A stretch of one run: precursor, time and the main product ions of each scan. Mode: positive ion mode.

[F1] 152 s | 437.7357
[98.025,19.9]
[126.025,37.2]
[127.058,61.4]
[129.075,39.8]
[155.055,100.0]
[186.099,28.8]
[187.099,18.5]
[244.114,25.4]
[252.121,24.0]
[283.160,33.3]
[360.688,20.4]
[367.193,19.7]
[380.217,33.6]
[381.219,22.8]

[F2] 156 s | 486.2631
[98.027,13.4]
[127.057,70.0]
[155.054,100.0]
[156.060,19.9]
[186.094,15.7]
[195.092,26.8]
[244.113,26.3]
[252.120,25.8]
[261.979,15.6]
[283.157,17.0]
[380.221,25.9]
[405.706,16.5]
[409.225,18.8]
[477.271,15.0]

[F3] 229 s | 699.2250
[106.031,100.0]
[160.019,28.0]
[174.031,15.6]
[191.060,14.6]
[201.040,17.9]
[259.059,15.0]
[279.102,13.2]
[296.121,17.2]
[307.095,15.5]
[333.078,53.0]
[334.085,14.6]
[335.109,18.9]
[350.107,16.0]
[540.191,25.2]

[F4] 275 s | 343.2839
[95.053,9.3]
[104.999,20.0]
[106.002,12.5]
[109.072,10.0]
[129.960,12.9]
[162.974,8.7]
[163.050,11.2]
[175.003,8.9]
[183.150,24.0]
[227.091,13.0]
[240.216,100.0]
[241.215,15.9]
[242.219,8.5]
[303.084,8.3]

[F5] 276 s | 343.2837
[48.036,6.5]
[81.030,9.1]
[95.050,6.0]
[104.999,8.9]
[109.070,8.4]
[147.056,6.7]
[148.063,6.4]
[163.047,6.1]
[163.988,6.1]
[181.065,6.6]
[183.151,11.5]
[219.056,6.5]
[240.214,100.0]
[241.220,15.8]

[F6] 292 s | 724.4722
[129.069,3.5]
[184.052,7.5]
[269.116,3.5]
[310.259,11.8]
[311.263,5.9]
[337.095,3.8]
[345.227,3.5]
[363.196,3.9]
[406.311,3.6]
[435.758,4.6]
[437.185,100.0]
[438.105,3.7]
[438.190,34.4]
[616.737,3.6]

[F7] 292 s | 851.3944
[100.929,8.3]
[136.046,8.0]
[183.064,8.3]
[283.008,9.1]
[284.831,6.4]
[420.029,6.9]
[437.186,100.0]
[437.257,12.3]
[438.187,33.5]
[439.184,9.6]
[455.187,8.0]
[617.068,7.8]
[642.288,6.9]
[808.012,8.8]

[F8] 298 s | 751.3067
[95.052,6.0]
[184.048,13.1]
[189.076,6.1]
[261.259,5.8]
[288.074,6.1]
[337.092,9.2]
[409.241,6.5]
[437.065,9.0]
[437.187,100.0]
[437.238,7.2]
[438.190,42.6]
[439.201,11.3]
[470.213,6.4]
[480.054,6.1]

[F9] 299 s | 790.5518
[109.070,11.2]
[135.088,15.6]
[151.032,11.0]
[173.081,10.8]
[184.051,100.0]
[185.053,14.6]
[342.292,13.2]
[378.191,12.6]
[462.773,10.8]
[603.526,22.9]
[605.549,36.9]
[606.544,15.6]
[706.923,12.0]
[788.713,11.2]

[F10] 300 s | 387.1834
[95.048,7.8]
[157.994,9.8]
[173.028,8.3]
[174.992,100.0]
[175.035,10.2]
[175.995,9.8]
[186.996,7.9]
[193.007,7.6]
[202.005,7.9]
[231.058,13.9]
[275.052,26.2]
[331.120,31.5]
[332.120,9.0]
[334.256,9.8]

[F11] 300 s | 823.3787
[184.050,8.2]
[302.822,3.3]
[409.168,11.2]
[410.168,6.7]
[410.208,3.2]
[437.186,100.0]
[438.187,32.9]
[439.198,3.4]
[440.201,4.2]

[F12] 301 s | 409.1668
[71.946,8.5]
[105.001,11.9]
[147.015,11.2]
[167.009,8.0]
[175.014,9.9]
[200.114,13.4]
[233.126,9.0]
[255.034,9.9]
[270.262,8.5]
[321.104,8.5]
[389.184,10.7]
[407.169,8.9]
[407.261,11.4]
[409.165,100.0]

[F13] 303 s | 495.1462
[93.034,11.5]
[213.086,10.2]
[221.006,10.4]
[232.022,10.5]
[289.091,10.2]
[312.027,10.0]
[392.269,10.0]
[397.935,10.4]
[398.253,12.9]
[425.318,12.4]
[425.445,12.0]
[437.185,100.0]
[438.189,30.0]
[439.195,10.5]

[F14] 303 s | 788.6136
[99.949,9.7]
[114.056,11.9]
[182.795,11.1]
[184.051,100.0]
[186.054,10.2]
[381.217,10.8]
[437.185,18.8]
[438.187,21.6]
[439.198,12.0]
[551.106,9.3]
[605.542,25.6]
[605.662,10.7]
[606.551,11.7]
[788.617,11.9]

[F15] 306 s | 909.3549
[82.874,3.6]
[416.203,3.7]
[437.185,100.0]
[438.188,36.8]
[439.192,7.3]
[491.125,4.3]
[492.132,3.3]
[493.131,4.2]
[495.146,30.2]
[496.147,6.7]
[497.143,7.5]
[499.163,7.3]

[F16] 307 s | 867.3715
[453.160,100.0]
[454.165,24.0]
[454.213,3.1]
[455.162,11.1]

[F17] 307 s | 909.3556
[183.096,3.7]
[209.943,3.9]
[294.262,3.8]
[392.856,4.2]
[399.837,3.5]
[415.207,3.8]
[437.186,100.0]
[438.193,23.7]
[439.191,9.5]
[491.130,3.4]
[495.064,3.6]
[495.146,12.4]
[497.142,7.5]
[628.537,3.5]

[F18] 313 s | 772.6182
[176.002,5.9]
[184.051,100.0]
[185.052,16.6]
[194.983,5.9]
[272.115,5.8]
[303.178,6.5]
[316.008,5.3]
[418.962,5.7]
[434.688,5.4]
[437.191,14.6]
[438.206,7.5]
[530.782,5.3]
[589.579,5.4]
[772.613,9.7]

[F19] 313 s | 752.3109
[133.831,5.5]
[184.055,11.2]
[219.934,4.2]
[263.933,5.0]
[269.159,4.2]
[337.092,54.6]
[338.094,10.2]
[365.826,4.3]
[415.786,4.2]
[437.186,100.0]
[438.187,14.7]
[439.192,8.7]
[577.516,8.1]
[716.166,4.2]

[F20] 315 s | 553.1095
[119.049,12.6]
[136.045,14.3]
[140.036,12.4]
[141.045,12.4]
[191.050,12.6]
[209.059,14.3]
[273.103,11.1]
[283.242,10.5]
[291.011,11.6]
[395.058,11.8]
[415.227,16.8]
[437.184,100.0]
[438.197,17.9]
[513.111,12.0]

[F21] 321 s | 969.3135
[97.069,5.1]
[153.055,5.5]
[210.078,5.8]
[273.070,6.1]
[395.204,5.2]
[435.156,6.0]
[436.883,5.6]
[437.186,100.0]
[438.189,18.7]
[439.192,11.2]
[539.893,5.3]
[550.103,5.2]
[551.119,5.4]
[879.865,6.2]

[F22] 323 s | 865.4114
[84.007,13.5]
[184.087,13.1]
[366.712,12.1]
[391.163,13.3]
[437.180,32.5]
[438.188,18.7]
[440.201,18.1]
[448.124,12.3]
[451.201,100.0]
[452.212,58.3]
[453.157,34.5]
[453.204,17.9]
[453.425,20.4]
[454.166,20.0]

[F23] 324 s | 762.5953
[80.910,14.3]
[184.050,100.0]
[185.053,16.5]
[238.941,13.5]
[263.177,12.9]
[303.116,14.7]
[339.268,20.4]
[348.105,16.7]
[348.886,14.3]
[351.195,14.7]
[365.153,12.7]
[437.188,26.0]
[438.192,31.7]
[579.532,12.3]

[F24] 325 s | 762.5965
[175.014,14.0]
[184.050,100.0]
[185.059,12.6]
[236.024,12.2]
[274.109,13.4]
[327.120,12.0]
[351.307,22.0]
[373.155,12.6]
[437.184,29.7]
[438.195,19.7]
[569.058,14.6]
[577.514,18.1]
[578.520,15.9]
[634.242,16.7]

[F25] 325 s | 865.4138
[254.805,17.8]
[280.149,18.4]
[310.158,18.4]
[434.754,18.4]
[437.181,100.0]
[440.981,18.7]
[445.229,21.1]
[451.199,51.2]
[453.156,77.2]
[454.172,20.2]
[603.531,36.0]
[604.525,19.6]
[606.545,25.1]
[810.582,23.7]

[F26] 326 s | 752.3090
[145.069,7.3]
[168.012,9.4]
[184.052,26.7]
[185.050,8.9]
[334.212,6.9]
[337.044,7.0]
[337.094,100.0]
[337.258,6.8]
[338.096,21.7]
[339.110,6.9]
[437.188,95.9]
[437.271,7.8]
[438.190,42.4]
[710.517,8.4]

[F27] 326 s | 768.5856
[124.975,10.6]
[127.131,11.3]
[184.050,100.0]
[194.985,11.5]
[201.099,10.3]
[351.166,19.2]
[437.188,38.9]
[438.182,15.2]
[577.518,20.0]
[578.523,12.9]
[627.532,16.4]
[709.519,21.6]
[710.518,18.0]
[768.576,20.3]

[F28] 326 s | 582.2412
[109.066,10.6]
[138.916,8.8]
[168.012,10.1]
[169.964,11.8]
[275.985,10.2]
[303.107,12.5]
[355.201,9.9]
[358.848,9.2]
[373.205,10.9]
[421.722,13.3]
[429.947,10.1]
[437.187,100.0]
[438.188,41.4]
[439.192,12.8]

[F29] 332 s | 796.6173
[124.970,12.6]
[184.050,100.0]
[186.059,8.4]
[194.979,15.3]
[230.070,9.1]
[362.923,8.4]
[383.168,9.1]
[425.076,8.5]
[437.184,13.5]
[603.534,10.3]
[611.535,9.1]
[735.514,9.2]
[742.574,8.5]
[794.595,25.7]

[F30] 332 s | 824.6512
[162.928,13.0]
[167.956,11.9]
[184.051,100.0]
[185.071,11.5]
[196.847,11.5]
[219.039,11.5]
[413.091,12.1]
[419.899,12.6]
[437.196,24.1]
[709.503,21.5]
[762.544,10.9]
[764.554,13.6]
[812.613,13.4]
[821.739,12.3]

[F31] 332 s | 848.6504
[184.051,31.9]
[185.054,6.4]
[281.128,5.5]
[314.057,5.0]
[435.162,11.8]
[436.094,6.1]
[437.186,100.0]
[438.187,26.4]
[499.162,5.5]
[537.176,5.7]
[788.707,5.4]
[793.605,5.5]
[808.004,8.4]
[810.614,4.9]

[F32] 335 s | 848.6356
[119.053,12.1]
[174.972,11.7]
[184.050,76.6]
[198.956,12.6]
[234.159,11.9]
[291.197,10.8]
[419.182,13.0]
[437.183,100.0]
[438.191,23.1]
[443.875,11.2]
[486.321,11.9]
[620.312,10.5]
[807.998,16.9]
[826.396,11.9]

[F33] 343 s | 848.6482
[95.052,18.0]
[104.072,17.0]
[151.044,15.5]
[184.049,100.0]
[185.057,15.1]
[242.061,15.3]
[285.133,16.7]
[327.281,20.9]
[363.859,15.5]
[449.294,16.3]
[634.994,15.5]
[671.110,15.1]
[808.002,25.5]
[848.650,16.3]

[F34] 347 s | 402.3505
[95.052,11.0]
[124.058,12.6]
[133.035,23.4]
[134.036,12.2]
[134.970,9.1]
[135.032,8.4]
[216.981,9.5]
[247.067,10.5]
[257.038,8.8]
[259.264,7.0]
[283.248,100.0]
[284.250,21.9]
[284.277,10.3]
[286.191,8.6]

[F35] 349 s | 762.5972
[67.039,4.4]
[68.941,3.7]
[156.158,3.3]
[183.889,3.4]
[184.050,100.0]
[185.053,11.7]
[194.975,3.5]
[239.233,3.6]
[281.295,3.5]
[421.225,10.0]
[425.937,3.5]
[577.514,9.1]
[579.533,3.9]
[762.599,8.3]

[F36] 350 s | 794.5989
[81.028,5.6]
[98.947,6.2]
[146.953,8.5]
[184.050,100.0]
[184.079,7.9]
[365.134,6.3]
[533.956,6.1]
[589.555,8.7]
[603.531,8.0]
[604.539,11.5]
[605.548,22.7]
[606.547,25.0]
[607.551,6.1]
[735.534,11.0]

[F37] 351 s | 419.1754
[95.052,11.9]
[108.053,10.6]
[120.056,12.5]
[133.041,11.4]
[141.064,10.8]
[146.955,13.4]
[234.963,14.3]
[235.039,11.9]
[315.132,10.4]
[321.127,15.6]
[322.136,11.0]
[343.209,12.3]
[345.197,11.4]
[419.176,100.0]

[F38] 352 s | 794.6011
[184.050,100.0]
[185.051,12.2]
[186.055,7.2]
[194.979,20.0]
[267.251,8.3]
[339.277,24.6]
[354.284,7.1]
[455.165,7.0]
[605.544,36.1]
[606.549,28.6]
[607.549,9.7]
[611.525,9.2]
[735.524,9.0]
[736.531,7.7]

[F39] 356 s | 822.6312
[86.056,6.2]
[120.049,4.8]
[124.968,5.0]
[146.952,6.2]
[184.051,100.0]
[185.050,10.1]
[186.065,5.5]
[379.185,5.1]
[709.515,5.3]
[761.539,8.1]
[768.592,5.1]
[820.526,7.3]
[820.603,6.9]
[822.630,14.6]

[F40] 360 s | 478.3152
[201.054,4.1]
[257.245,4.7]
[301.150,3.8]
[307.200,4.0]
[317.076,4.2]
[364.022,4.0]
[380.650,4.0]
[405.218,4.0]
[427.814,3.8]
[434.254,12.2]
[448.271,5.2]
[450.287,3.9]
[457.413,3.9]
[478.315,100.0]

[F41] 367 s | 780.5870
[140.038,19.2]
[146.953,29.4]
[184.051,38.2]
[203.154,18.2]
[263.216,20.6]
[337.260,40.5]
[339.277,24.9]
[341.296,18.7]
[361.263,100.0]
[389.296,74.2]
[390.295,24.6]
[392.283,25.1]
[640.569,19.2]
[725.492,26.8]

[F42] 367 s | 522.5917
[104.074,7.9]
[111.083,10.0]
[120.056,10.6]
[164.901,7.7]
[182.934,7.6]
[227.037,11.2]
[279.786,9.1]
[317.019,7.2]
[337.102,8.3]
[339.276,8.2]
[341.285,8.9]
[382.323,7.9]
[472.293,7.2]
[522.590,100.0]

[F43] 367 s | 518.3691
[113.026,24.1]
[134.979,21.0]
[161.998,17.2]
[165.085,22.1]
[172.067,21.4]
[198.942,21.0]
[289.141,18.7]
[294.101,17.6]
[371.157,20.6]
[376.129,17.2]
[379.166,20.6]
[391.131,22.5]
[399.209,21.0]
[518.367,100.0]

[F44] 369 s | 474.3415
[169.042,21.3]
[242.922,20.8]
[245.058,25.6]
[255.039,36.7]
[285.730,27.1]
[293.158,28.5]
[325.009,28.0]
[359.074,20.8]
[365.229,25.6]
[387.210,21.7]
[447.803,28.5]
[470.709,28.5]
[472.311,25.6]
[474.338,100.0]

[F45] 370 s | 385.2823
[119.058,9.3]
[131.055,7.3]
[134.087,10.6]
[134.974,8.6]
[179.061,8.3]
[225.160,8.7]
[243.117,7.6]
[308.085,7.7]
[319.989,9.0]
[324.313,42.8]
[325.309,15.6]
[345.164,8.3]
[356.168,8.7]
[385.283,100.0]

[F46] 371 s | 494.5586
[107.016,4.3]
[110.069,5.3]
[129.976,5.6]
[133.073,5.0]
[140.111,5.1]
[194.096,4.7]
[211.221,4.7]
[227.085,4.6]
[242.272,15.6]
[270.301,5.0]
[272.112,5.1]
[387.883,5.0]
[395.318,4.9]
[494.559,100.0]

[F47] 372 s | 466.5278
[133.058,5.5]
[142.912,6.4]
[148.095,6.0]
[177.088,6.2]
[215.119,5.5]
[242.267,11.3]
[258.998,7.7]
[279.099,10.6]
[335.038,6.1]
[361.387,5.6]
[375.159,5.9]
[391.098,7.1]
[435.165,5.7]
[466.527,100.0]

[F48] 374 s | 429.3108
[109.068,12.5]
[113.027,12.3]
[156.108,10.2]
[172.080,10.0]
[205.063,16.2]
[211.105,12.5]
[212.048,11.2]
[265.236,10.2]
[286.292,10.8]
[303.067,10.8]
[311.280,75.1]
[312.285,20.2]
[322.209,10.0]
[429.310,100.0]

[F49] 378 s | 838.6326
[89.876,6.1]
[184.049,100.0]
[301.122,6.4]
[305.960,6.6]
[310.291,6.4]
[463.213,6.1]
[577.519,9.3]
[653.538,8.6]
[654.566,7.7]
[655.557,10.4]
[656.553,9.9]
[769.580,7.0]
[775.557,6.5]
[838.630,10.6]

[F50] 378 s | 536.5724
[174.121,10.4]
[213.068,8.9]
[270.271,9.4]
[270.296,11.5]
[271.263,8.9]
[271.302,8.7]
[281.278,18.6]
[282.281,11.7]
[327.177,8.7]
[359.021,10.4]
[436.214,8.9]
[477.275,11.5]
[515.387,9.2]
[536.570,100.0]

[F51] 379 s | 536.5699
[83.009,10.7]
[111.085,7.3]
[134.972,8.8]
[151.979,8.0]
[215.933,10.5]
[260.190,8.0]
[270.263,7.3]
[271.122,8.7]
[282.262,11.8]
[284.281,10.3]
[299.296,11.3]
[310.301,7.3]
[534.545,10.6]
[536.570,100.0]

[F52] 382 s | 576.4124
[119.052,42.6]
[133.078,27.3]
[199.066,18.1]
[260.113,24.5]
[337.090,21.7]
[360.295,20.1]
[371.057,19.7]
[449.762,23.7]
[479.257,18.5]
[483.300,20.5]
[556.434,18.5]
[564.472,17.7]
[573.524,23.3]
[576.414,100.0]

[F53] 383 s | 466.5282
[89.022,7.4]
[133.054,5.6]
[166.952,2.2]
[187.870,2.2]
[214.227,2.2]
[223.064,2.2]
[237.101,2.8]
[242.267,2.1]
[255.217,2.2]
[266.932,2.1]
[271.296,2.1]
[274.152,2.6]
[308.078,2.7]
[466.529,100.0]

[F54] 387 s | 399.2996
[81.034,5.8]
[105.034,7.6]
[121.071,6.8]
[170.055,5.4]
[170.083,5.8]
[174.989,6.4]
[184.178,11.8]
[217.083,8.2]
[250.161,6.4]
[264.256,7.0]
[284.227,6.9]
[311.276,6.5]
[360.228,10.7]
[399.301,100.0]

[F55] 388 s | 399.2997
[145.074,7.3]
[172.140,4.8]
[193.003,7.5]
[209.054,9.5]
[213.060,5.4]
[262.237,7.0]
[340.310,4.3]
[343.202,5.8]
[344.127,7.7]
[360.171,6.3]
[381.291,7.5]
[381.435,9.4]
[397.289,5.4]
[399.297,100.0]

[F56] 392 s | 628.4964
[89.022,23.8]
[133.058,100.0]
[165.092,10.3]
[167.035,11.4]
[177.090,47.0]
[185.111,9.0]
[221.115,10.7]
[301.191,9.2]
[327.180,14.0]
[331.131,9.3]
[371.213,12.1]
[415.246,40.1]
[416.253,13.8]
[628.500,9.9]

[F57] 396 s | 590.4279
[109.070,33.5]
[161.111,39.1]
[175.064,23.6]
[187.118,24.9]
[353.333,23.2]
[410.207,28.3]
[413.285,23.6]
[480.538,22.3]
[518.995,23.6]
[559.910,27.0]
[587.547,25.7]
[588.547,36.5]
[588.807,27.9]
[590.424,100.0]

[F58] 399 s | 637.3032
[147.089,7.9]
[239.029,6.9]
[295.096,4.1]
[337.012,24.1]
[338.018,3.9]
[393.078,33.1]
[394.080,6.6]
[469.111,5.9]
[525.176,36.7]
[526.180,9.7]
[581.239,100.0]
[582.243,30.3]
[583.245,5.3]
[637.303,24.5]

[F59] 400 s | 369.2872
[98.061,7.3]
[109.068,7.7]
[124.056,7.0]
[131.053,7.3]
[161.108,9.7]
[226.241,6.9]
[230.118,6.3]
[271.145,9.0]
[282.972,6.3]
[301.070,7.0]
[301.225,7.5]
[324.312,7.7]
[367.402,8.3]
[369.288,100.0]

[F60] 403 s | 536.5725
[133.036,2.7]
[133.055,2.6]
[281.281,6.9]
[282.265,20.1]
[283.265,8.7]
[284.283,5.2]
[285.283,4.0]
[296.274,2.5]
[299.294,3.0]
[299.331,2.4]
[310.292,2.6]
[520.588,2.9]
[534.572,2.4]
[536.572,100.0]

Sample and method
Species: Homo sapiens
Acquired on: maXis
Preparation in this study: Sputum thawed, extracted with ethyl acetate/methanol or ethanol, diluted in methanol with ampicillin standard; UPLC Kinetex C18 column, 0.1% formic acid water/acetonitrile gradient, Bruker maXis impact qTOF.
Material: mouth rinse
Method: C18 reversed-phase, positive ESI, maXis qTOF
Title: Cross Sectional CF Sputum Samples
